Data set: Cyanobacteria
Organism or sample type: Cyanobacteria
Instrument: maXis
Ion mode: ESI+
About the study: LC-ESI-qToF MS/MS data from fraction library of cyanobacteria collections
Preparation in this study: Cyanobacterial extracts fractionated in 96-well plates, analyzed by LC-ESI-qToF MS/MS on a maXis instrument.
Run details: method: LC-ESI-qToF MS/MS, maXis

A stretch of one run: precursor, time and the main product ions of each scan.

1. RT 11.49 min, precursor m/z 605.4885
ion 123.1029: 26 / ion 129.9901: 29 / ion 147.1178: 24 / ion 148.0049: 25 / ion 150.1257: 36
ion 226.9537: 28 / ion 309.2092: 23 / ion 599.9609: 27 / ion 602.4424: 38 / ion 603.4561: 100

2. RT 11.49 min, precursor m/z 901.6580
ion 226.9508: 86 / ion 291.1910: 63 / ion 455.3051: 80 / ion 461.2483: 67 / ion 634.8648: 65
ion 673.4265: 71 / ion 782.5203: 100 / ion 799.5281: 99 / ion 800.5339: 85 / ion 899.6299: 95

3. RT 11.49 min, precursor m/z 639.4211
ion 149.0600: 60 / ion 223.1312: 54 / ion 226.9533: 97 / ion 331.1846: 91 / ion 430.9226: 57
ion 554.4019: 66 / ion 569.3159: 69 / ion 571.3121: 55 / ion 636.6996: 57 / ion 637.4194: 100

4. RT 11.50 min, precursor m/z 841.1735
ion 226.9526: 100 / ion 362.9346: 41 / ion 430.9639: 33 / ion 566.8880: 95 / ion 634.8672: 41
ion 702.8709: 59 / ion 771.4841: 34 / ion 772.4927: 43 / ion 838.6006: 30 / ion 839.5978: 46

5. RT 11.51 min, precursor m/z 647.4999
ion 362.9259: 12 / ion 407.2735: 13 / ion 518.3919: 12 / ion 558.3793: 13 / ion 559.3972: 100
ion 560.3970: 37 / ion 561.4061: 29 / ion 629.4792: 41 / ion 630.4775: 21 / ion 645.4758: 24

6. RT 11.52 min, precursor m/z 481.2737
ion 166.0934: 14 / ion 256.2601: 23 / ion 279.0817: 18 / ion 280.0300: 15 / ion 286.2987: 15
ion 347.9011: 14 / ion 441.2966: 100 / ion 442.3027: 32 / ion 464.5253: 18 / ion 479.3210: 17

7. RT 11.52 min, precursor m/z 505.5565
ion 155.0349: 38 / ion 366.2546: 37 / ion 371.1624: 60 / ion 437.2356: 83 / ion 438.2343: 100
ion 441.2902: 46 / ion 459.2131: 40 / ion 463.3568: 43 / ion 503.2838: 48 / ion 503.5110: 51

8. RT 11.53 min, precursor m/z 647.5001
ion 394.2700: 23 / ion 407.2750: 18 / ion 477.3615: 21 / ion 518.3907: 100 / ion 519.3976: 18
ion 559.3929: 95 / ion 560.4021: 23 / ion 629.4786: 58 / ion 630.4738: 31 / ion 645.4724: 44

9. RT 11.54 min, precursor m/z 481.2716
ion 226.2629: 22 / ion 226.9526: 23 / ion 305.2078: 20 / ion 411.3185: 24 / ion 411.7446: 21
ion 437.3736: 28 / ion 441.2969: 100 / ion 442.3062: 26 / ion 464.5310: 20 / ion 478.4841: 18

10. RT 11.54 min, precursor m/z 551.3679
ion 165.1684: 28 / ion 209.0383: 28 / ion 220.1887: 29 / ion 287.1541: 30 / ion 481.2637: 47
ion 503.2328: 36 / ion 511.0095: 29 / ion 548.4300: 45 / ion 549.3908: 100 / ion 549.4476: 58

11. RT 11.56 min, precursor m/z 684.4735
ion 145.1041: 41 / ion 202.1218: 63 / ion 203.1194: 100 / ion 310.1508: 40 / ion 341.2109: 42
ion 398.2281: 97 / ion 432.2118: 53 / ion 570.3615: 44 / ion 666.4435: 68 / ion 681.3766: 40

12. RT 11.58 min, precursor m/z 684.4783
ion 174.0898: 100 / ion 202.1191: 63 / ion 226.9513: 44 / ion 272.1263: 46 / ion 398.2287: 68
ion 399.2315: 42 / ion 432.2199: 38 / ion 486.3405: 40 / ion 613.3577: 35 / ion 666.4530: 59
